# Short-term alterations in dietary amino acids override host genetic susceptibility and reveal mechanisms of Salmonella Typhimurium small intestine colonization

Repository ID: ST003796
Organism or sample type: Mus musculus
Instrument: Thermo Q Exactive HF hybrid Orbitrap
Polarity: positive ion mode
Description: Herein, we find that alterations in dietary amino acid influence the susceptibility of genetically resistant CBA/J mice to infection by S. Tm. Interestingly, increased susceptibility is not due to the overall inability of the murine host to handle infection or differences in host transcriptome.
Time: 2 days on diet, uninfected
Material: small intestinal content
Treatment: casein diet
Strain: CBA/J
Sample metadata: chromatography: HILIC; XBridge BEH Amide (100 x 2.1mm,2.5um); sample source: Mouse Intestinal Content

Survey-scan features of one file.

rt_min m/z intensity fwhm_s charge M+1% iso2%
1.24 378.2121 7.5e6 4 1 19 2
1.26 362.2171 4.5e6 5 - - -
1.28 334.1859 8.0e6 4 1 17 -
1.31 228.1959 5.9e6 6 - - -
1.31 410.2206 4.4e6 5 1 22 6
1.37 244.1907 7.8e6 2 1 14 -
1.39 207.1591 2.2e7 4 1 12 1
1.39 224.1857 8.1e6 4 1 11 91
1.39 595.3490 7.0e6 5 1 38 -
1.39 593.3332 4.2e6 5 1 35 -
1.44 441.2019 2.1e7 4 1 27 4
1.44 251.1853 9.6e6 4 1 13 1
1.48 394.2257 6.8e6 4 1 19 2
1.53 130.1590 4.2e6 1 - - -
1.53 144.9821 4.1e6 1 - - -
1.54 596.4156 1.0e7 4 1 37 4
1.54 594.3998 5.5e6 4 - - -
1.54 347.2981 4.2e8 4 1 21 2
1.54 496.3396 9.3e7 4 1 25 4
1.54 520.3397 2.4e7 4 1 27 4
1.54 564.3563 1.4e7 3 1 28 5
1.54 524.3710 1.2e7 4 1 33 5
1.54 577.3733 1.1e7 3 1 32 5
1.54 568.3396 7.8e6 4 1 30 6
1.54 144.9822 4.5e6 2 - - -
1.54 482.3239 4.3e6 4 - - -
1.55 544.3397 1.4e7 4 1 31 7
1.55 522.3554 1.2e7 4 1 31 4
1.55 548.3250 4.2e6 3 1 30 -
1.55 480.2777 8.2e6 4 1 29 6
1.55 130.1591 8.1e6 2 1 11 -
1.55 550.3407 1.7e7 4 1 28 6
1.55 100.0758 4.8e6 5 - - -
1.56 515.3150 4.8e7 4 1 29 -
1.56 513.2993 5.1e6 5 - - -
1.56 498.2883 2.2e7 5 1 29 -
1.56 534.3094 4.4e6 4 1 30 -
1.59 482.2935 2.8e7 5 1 28 5
1.59 999.6005 8.1e6 4 - - -
1.59 465.2863 6.6e6 6 1 14 2
1.60 517.3306 9.2e7 5 1 29 4
1.60 500.3039 8.3e7 5 1 28 4
1.61 464.2829 2.3e7 6 - - -
1.61 1000.6039 5.3e6 4 1 36 11
1.63 496.2727 7.7e6 7 1 26 -
1.66 531.3098 2.3e7 8 1 29 5
1.66 514.2834 5.0e6 7 - - -
1.69 247.1080 5.6e6 2 - - -
1.71 247.1080 6.2e6 2 - - -
1.78 577.3734 5.8e6 5 1 37 7
1.78 247.1080 6.9e6 4 - - -
1.80 347.2981 2.3e8 4 1 20 2
1.81 130.1591 4.6e6 3 1 9 -
1.85 564.3565 8.3e6 5 1 33 6
1.86 493.2086 2.5e7 4 1 27 8
1.86 229.0975 8.4e6 4 1 4 5
1.87 247.1080 6.2e7 4 1 9 1
1.88 123.0552 1.2e7 2 - - -
1.90 123.0552 2.6e7 2 - - -
1.93 195.1228 1.2e7 7 - - -
1.94 123.0552 4.8e7 2 1 7 -
1.96 123.0552 4.4e7 2 1 6 -
1.99 123.0552 2.8e7 2 1 0 -
2.04 550.3409 8.3e6 14 - - -
2.04 568.3397 4.8e6 12 1 32 -
2.09 544.3397 9.4e6 14 1 31 -
2.11 515.3151 2.2e7 20 1 29 3
2.13 498.2883 1.2e7 14 1 29 4
2.16 522.3555 1.9e7 13 1 30 -
2.17 524.3710 8.4e7 12 1 30 -
2.17 520.3398 2.3e7 12 - - -
2.17 510.3555 6.3e6 12 1 29 -
2.18 521.3430 6.7e6 12 - - -
2.19 526.3771 4.3e6 12 - - -
2.21 220.1180 8.2e6 3 1 11 -
2.22 496.3397 1.5e8 12 1 27 -
2.24 498.3457 6.5e6 11 - - -
2.27 482.2936 2.5e7 24 - - -
2.29 483.2969 7.0e6 23 - - -
2.34 500.3039 8.9e7 14 1 28 4
2.35 517.3307 1.0e8 17 - - -
2.36 999.6004 9.4e6 13 1 57 19
2.36 519.3265 4.3e6 17 - - -
2.37 139.0503 1.5e7 2 - - -
2.38 502.3102 4.0e6 14 - - -
2.39 580.3513 4.1e6 17 - - -
2.40 518.3340 3.1e7 16 1 15 3
2.41 139.0502 2.1e7 2 1 7 -
2.41 482.3241 1.6e7 13 - - -
2.43 496.2729 1.5e7 15 1 28 4
2.44 464.2830 2.7e7 24 1 28 5
2.44 514.2835 1.1e7 14 - - -
2.46 139.0503 1.4e7 2 - - -
2.49 139.0503 7.4e6 2 - - -
2.50 531.3098 6.7e7 32 1 29 5
2.50 500.2494 1.2e7 9 1 26 5
2.60 176.0740 7.5e6 3 - - -
2.60 503.3148 6.5e6 15 1 29 5
2.65 176.0741 1.0e7 3 1 8 5
2.67 176.0740 9.9e6 2 1 9 5
2.73 252.1091 1.1e7 1 - - -
2.75 252.1091 2.6e7 1 - - -
2.75 136.0619 4.4e6 2 - - -
2.78 74.0964 4.8e6 12 - - -
2.80 486.2334 1.2e7 11 - - -
2.80 74.0964 5.5e6 1 - - -
2.81 136.0619 8.6e6 3 - - -
2.82 253.1124 5.9e6 11 1 4 -
2.83 74.0964 5.9e6 1 - - -
2.84 136.0619 8.8e6 3 - - -
2.84 252.1091 5.3e7 9 - - -
2.86 136.0619 8.7e6 2 1 6 -
2.87 74.0964 6.1e6 2 1 5 -
2.88 136.0619 8.4e6 3 - - -
2.89 74.0964 5.0e6 1 - - -
2.90 74.0964 5.3e6 7 - - -
2.92 493.2810 4.4e6 11 - - -
2.98 344.2544 4.4e6 17 - - -
3.12 534.3285 8.5e7 19 1 16 -
3.13 481.2813 1.2e7 40 - - -
3.13 1033.5955 4.8e6 16 - - -
3.14 279.1703 8.7e6 9 1 17 1
3.15 498.2885 3.0e7 19 1 28 -
3.15 535.3214 1.1e7 19 - - -
3.15 245.1860 6.3e6 2 - - -
3.18 533.3254 2.9e8 19 - - -
3.18 480.2779 4.3e7 51 - - -
3.18 1031.5903 2.3e7 16 1 57 -
3.19 137.0459 2.3e7 8 1 6 -
3.19 358.1430 4.6e6 13 - - -
3.21 532.3136 8.7e6 18 - - -
3.21 245.1860 1.7e7 3 - - -
3.23 514.2835 1.2e7 18 - - -
3.23 531.3101 3.1e7 18 - - -
3.24 232.1544 5.3e6 8 - - -
3.24 245.1860 1.9e7 2 - - -
3.30 245.1860 2.8e7 3 1 13 1
3.31 114.0662 1.3e7 1 1 7 -
3.33 114.0661 2.6e7 2 1 4 -
3.34 114.0661 3.0e7 2 - - -
3.38 268.1040 5.5e6 6 1 13 -
3.40 114.0662 5.4e7 3 1 5 -
3.42 137.0459 1.1e7 2 - - -
3.45 529.2944 7.4e6 15 - - -
3.46 137.0459 1.8e7 2 1 6 -
3.48 137.0458 2.2e7 1 1 5 -
3.62 518.2948 4.3e6 32 - - -
3.62 517.3025 3.0e7 32 - - -
3.67 533.3493 5.6e6 11 - - -
3.71 1032.5933 4.1e7 18 1 33 -
3.71 1048.6166 2.4e7 18 1 55 -
3.72 533.3254 8.4e8 21 1 30 -
3.72 516.2990 1.0e8 32 - - -
3.72 498.2884 5.7e7 21 - - -
3.72 463.2705 5.4e6 20 - - -
3.74 462.2671 1.9e7 21 - - -
3.74 499.2918 1.7e7 21 1 16 -
3.74 536.3343 4.6e6 21 - - -
3.75 1031.5902 6.8e7 18 - - -
3.75 1034.5938 4.9e6 18 - - -
3.75 536.3245 9.9e6 20 1 18 3
3.77 104.1070 2.4e7 1 - - -
3.77 535.3214 3.3e7 21 - - -
3.77 133.3291 5.5e6 11 - - -
3.77 1040.6049 5.1e6 16 1 42 10
3.78 533.3487 4.6e6 1 1 33 -
3.79 104.1070 6.8e7 1 1 9 -
3.79 535.3311 4.0e7 21 - - -
3.80 104.1070 1.4e8 2 1 4 -
3.81 133.3306 5.4e6 17 - - -
3.82 533.3016 6.1e6 20 1 29 4
3.82 518.3053 5.2e6 31 - - -
3.83 104.1070 2.1e8 1 - - -
3.84 533.3063 7.0e6 20 - - -
3.84 104.1070 3.4e8 1 - - -
3.87 104.1070 5.7e8 1 1 8 -
3.89 104.1070 8.1e8 2 - - -
3.93 104.1070 8.7e8 3 1 6 -
3.94 148.1332 4.1e6 2 - - -
3.95 104.1070 7.0e8 1 1 6 -
3.96 104.1070 7.5e8 2 - - -
4.02 632.4049 1.1e7 6 1 29 5
4.02 231.1703 5.0e6 3 - - -
4.02 104.1070 2.5e8 2 - - -
4.02 148.1332 1.2e7 6 - - -
4.03 574.3519 6.6e6 7 - - -
4.04 104.1070 2.0e8 3 - - -
4.04 160.1332 4.9e6 3 1 8 -
4.06 231.1704 5.9e6 3 - - -
4.08 104.1071 6.2e7 1 - - -
4.09 104.1071 4.9e7 1 - - -
4.14 104.1071 2.7e7 3 - - -
4.17 231.1704 7.6e6 6 - - -
4.19 112.0504 9.2e6 1 - - -
4.20 231.1704 9.8e6 6 - - -
4.20 302.2074 4.7e6 8 - - -
4.21 112.0504 2.1e7 2 1 4 -
4.23 112.0504 2.6e7 1 - - -
4.23 104.1071 1.2e7 1 - - -
4.25 112.0504 3.1e7 3 - - -
4.26 228.0978 5.3e6 10 1 11 -
4.27 112.0504 3.1e7 3 1 4 -
4.28 455.1882 4.0e7 8 1 19 3
4.31 112.0504 2.7e7 1 - - -
4.32 137.0458 1.1e7 2 - - -
4.33 112.0504 2.7e7 1 - - -
4.33 104.1071 7.1e6 1 - - -
4.33 269.0879 5.0e6 2 - - -
4.34 112.0504 2.2e7 1 - - -
4.34 496.1785 8.9e6 5 1 21 -
4.34 141.0339 4.0e6 1 - - -
4.35 137.0458 2.3e7 3 - - -
4.36 112.0504 1.5e7 1 - - -
4.37 526.3139 3.2e7 7 1 27 11
4.37 112.0504 1.3e7 1 - - -
4.37 141.0339 5.4e6 2 1 6 -
4.38 137.0459 2.2e7 1 1 6 -
4.39 269.0879 8.7e6 7 1 11 1
4.39 137.0458 2.4e7 3 1 6 -
4.39 141.0340 5.5e6 4 - - -
4.41 104.1071 5.3e6 4 - - -
4.42 137.0459 2.0e7 3 - - -
4.43 120.1019 4.4e6 1 - - -
4.44 104.1071 4.4e6 3 - - -
4.45 120.1019 6.1e6 2 - - -
4.48 120.1019 7.7e6 2 - - -
4.48 152.0567 6.4e6 1 - - -
4.49 148.0427 4.3e6 7 - - -
4.51 152.0567 2.8e7 1 - - -
4.51 229.1547 2.8e7 4 - - -
4.51 120.1019 1.1e7 3 - - -
4.53 152.0567 6.7e7 1 1 5 -
4.54 74.0964 4.0e6 7 1 5 -
4.55 268.1039 3.2e7 7 1 11 1
4.55 152.0567 7.3e7 1 1 6 -
4.55 120.1019 1.4e7 5 1 6 -
4.69 137.0710 4.2e6 2 - - -
4.74 137.0711 8.2e6 1 1 7 -
4.75 137.0711 8.5e6 6 1 7 -
4.77 205.0972 4.4e6 1 - - -
4.79 204.1231 7.1e7 5 1 10 1
4.81 120.0807 8.0e6 2 1 10 -
4.81 206.1005 5.0e6 2 - - -
4.82 205.1265 4.4e6 2 - - -
4.83 120.0807 3.3e7 2 - - -
4.83 332.2178 4.4e6 6 1 15 -
4.85 120.0807 1.4e8 3 - - -
4.86 189.0741 9.3e6 2 - - -
4.86 159.0917 4.0e6 4 1 12 -
4.86 409.1869 1.4e7 6 1 23 -
4.87 120.0807 1.7e8 2 - - -
4.88 191.0894 6.0e6 5 1 13 -
4.88 288.1916 5.3e6 6 1 15 -
4.88 205.0972 1.2e8 6 1 13 1
4.88 188.0706 8.5e7 7 1 12 1
4.88 208.1160 8.2e6 6 1 13 -
4.88 302.2073 6.1e6 8 1 16 -
4.88 373.2443 5.1e6 8 1 18 2
4.89 227.0790 6.7e6 6 - - -
4.90 103.0543 1.7e7 1 - - -
4.90 121.0840 1.9e7 3 - - -
4.90 118.0650 5.3e6 3 - - -
4.90 166.0863 4.5e8 7 1 10 -
4.90 128.1309 5.2e6 2 1 10 -
4.90 131.0492 4.2e6 4 1 13 -
4.91 120.0807 2.1e8 1 1 8 -
4.91 174.1365 1.8e7 3 1 10 -
4.92 103.0543 1.7e7 2 1 11 -
4.92 120.0807 2.0e8 2 - - -
4.92 167.0897 4.0e7 1 1 5 -
4.93 128.1309 5.9e6 3 - - -
4.93 217.1547 1.9e7 5 1 11 -
4.93 174.1365 1.9e7 4 - - -
4.96 132.1019 2.6e7 1 - - -
4.97 86.0969 1.3e7 1 1 5 -
4.98 132.1019 1.2e8 1 - - -
4.98 120.0807 8.8e7 2 - - -
4.99 86.0968 3.5e7 1 - - -
4.99 133.1052 1.4e7 2 - - -
5.00 86.0968 7.1e7 1 - - -
5.00 429.2706 7.8e6 11 1 24 -
5.01 132.1018 3.5e8 2 1 7 -
5.01 146.1175 8.0e6 1 - - -
5.02 86.0968 1.1e8 1 - - -
5.02 86.0968 1.0e8 1 - - -
5.03 132.1018 4.4e8 1 - - -
5.04 86.0968 1.2e8 2 1 0 -
5.04 87.1002 6.9e6 4 - - -
5.05 263.1390 1.0e7 7 1 15 -
5.05 132.1019 4.7e8 3 1 7 -
5.07 86.0969 1.1e8 1 - - -
5.08 132.1019 4.0e8 2 - - -
5.09 86.0968 9.1e7 1 - - -
5.09 249.1268 5.9e6 5 1 11 -
5.09 281.1496 5.7e6 5 1 16 -
5.12 132.1019 2.0e8 2 - - -
5.15 86.0969 1.5e7 1 - - -
5.15 713.4555 5.5e6 5 1 36 8
5.16 254.1611 4.2e7 7 1 12 1
5.17 229.1548 6.0e6 5 - - -
5.18 132.1019 3.3e7 2 - - -
5.19 611.2666 1.0e7 6 1 29 8
5.19 86.0969 6.9e6 2 - - -
5.20 229.1547 7.2e6 2 - - -
5.21 86.0968 4.6e6 1 - - -
5.24 229.1547 7.9e6 3 - - -
5.26 132.1019 2.1e7 2 - - -
5.27 86.0968 1.1e7 1 - - -
5.28 86.0969 1.4e7 2 - - -
5.28 132.1019 4.9e7 1 1 10 -
5.28 86.0968 1.9e7 1 - - -
5.29 86.0968 3.9e7 1 - - -
5.30 132.1018 1.5e8 2 - - -
5.31 86.0968 8.8e7 2 - - -
5.31 229.1547 1.1e7 8 1 12 1
5.33 86.0968 1.0e8 1 - - -
5.34 203.1391 5.7e6 1 - - -
5.34 215.1390 3.1e7 5 1 11 1
5.35 132.1018 2.7e8 3 1 7 -
5.35 86.0968 1.1e8 2 1 6 -
5.36 237.1233 4.1e6 4 - - -
5.36 86.0968 1.1e8 2 1 6 -
5.36 132.1019 2.7e8 3 - - -
5.37 513.2992 4.3e6 6 1 34 5
5.37 284.0988 4.2e6 5 - - -
5.39 86.0968 7.6e7 2 - - -
5.39 203.1391 2.7e7 3 1 0 1
5.40 132.1019 1.1e8 1 - - -
5.41 86.0969 3.1e7 1 - - -
5.43 132.1019 6.7e7 2 - - -
5.43 86.0969 1.4e7 1 - - -
5.44 86.0969 1.3e7 2 - - -
5.47 132.1020 1.0e7 2 - - -
5.49 122.9245 5.7e6 1 - - -
5.50 203.1392 4.6e6 4 - - -
5.50 122.9244 9.4e6 1 - - -
5.52 156.0421 4.1e6 1 1 8 -
5.53 122.9244 1.4e7 5 - - -
5.53 206.8859 5.4e6 4 1 2 21
5.53 290.8471 8.9e6 4 1 3 28
5.54 118.0860 3.7e7 1 - - -
5.55 156.0421 4.6e7 1 - - -
5.57 118.0860 1.6e8 1 1 8 -
5.57 150.0584 2.3e7 1 - - -
5.57 133.0317 9.8e6 1 - - -
5.58 156.0421 1.1e8 2 1 0 7
5.58 225.9700 6.2e6 3 - - -
5.58 157.0455 5.5e6 4 1 3 8
5.59 118.0860 4.2e8 2 - - -
5.59 150.0584 6.5e7 1 - - -
5.61 104.0529 4.7e6 5 - - -
5.61 150.0584 7.4e7 4 1 6 5
5.61 133.0317 2.0e7 2 1 6 4
5.62 118.0860 5.5e8 1 1 5 -
5.62 235.1652 6.6e6 4 1 10 -
5.63 273.1209 1.6e7 4 1 11 8
5.63 118.0861 5.2e8 1 - - -
5.65 118.0861 4.2e8 2 1 5 -
5.68 150.0584 2.4e7 2 - - -
5.68 119.0896 1.1e7 2 - - -
5.68 118.0882 4.4e6 3 - - -
5.72 233.1496 5.7e6 7 1 12 -
5.75 172.1722 2.4e7 1 - - -
5.75 163.1158 5.1e6 1 - - -
5.75 497.1333 5.0e6 5 1 26 4
5.75 171.1688 4.4e8 2 1 7 -
5.75 613.2820 1.9e7 7 1 29 8
5.76 162.1124 7.9e7 3 1 8 1
5.76 189.1233 1.7e7 5 1 9 1
5.77 165.1313 8.3e6 2 1 9 -
5.77 170.1627 4.5e6 2 - - -
5.77 261.1443 4.3e6 4 1 13 -
5.77 320.1449 4.2e6 3 - - -
5.77 259.0923 2.7e7 3 1 11 1
5.77 517.1774 4.9e6 4 1 22 -
5.79 172.1722 2.5e7 2 1 3 -
5.79 165.1313 6.3e6 1 - - -
5.79 163.1158 4.1e6 2 - - -
5.81 172.1727 9.4e6 1 - - -
5.82 118.0861 8.8e6 2 - - -
5.82 74.0964 4.2e6 4 1 6 -
5.83 118.0862 7.2e6 2 - - -
5.85 265.1117 4.3e6 6 1 13 5
5.88 153.1584 5.3e6 2 1 1 -
5.92 153.1584 4.3e6 2 - - -
5.93 118.0861 5.2e6 3 - - -
5.94 118.0862 5.4e6 1 - - -
5.97 118.0861 2.5e7 2 - - -
5.97 72.0808 6.2e6 2 - - -
5.98 72.0808 9.9e6 2 - - -
5.99 72.0808 2.0e7 1 - - -
5.99 165.0547 8.4e6 1 - - -
5.99 136.0758 8.0e6 1 - - -
5.99 183.0846 4.7e6 1 - - -
5.99 118.0861 6.4e7 2 - - -
6.00 72.0807 2.9e7 1 - - -
6.02 118.0861 1.0e8 2 - - -
6.02 126.1364 4.2e6 2 - - -
6.03 72.0808 3.4e7 1 - - -
6.04 118.0861 1.2e8 1 - - -
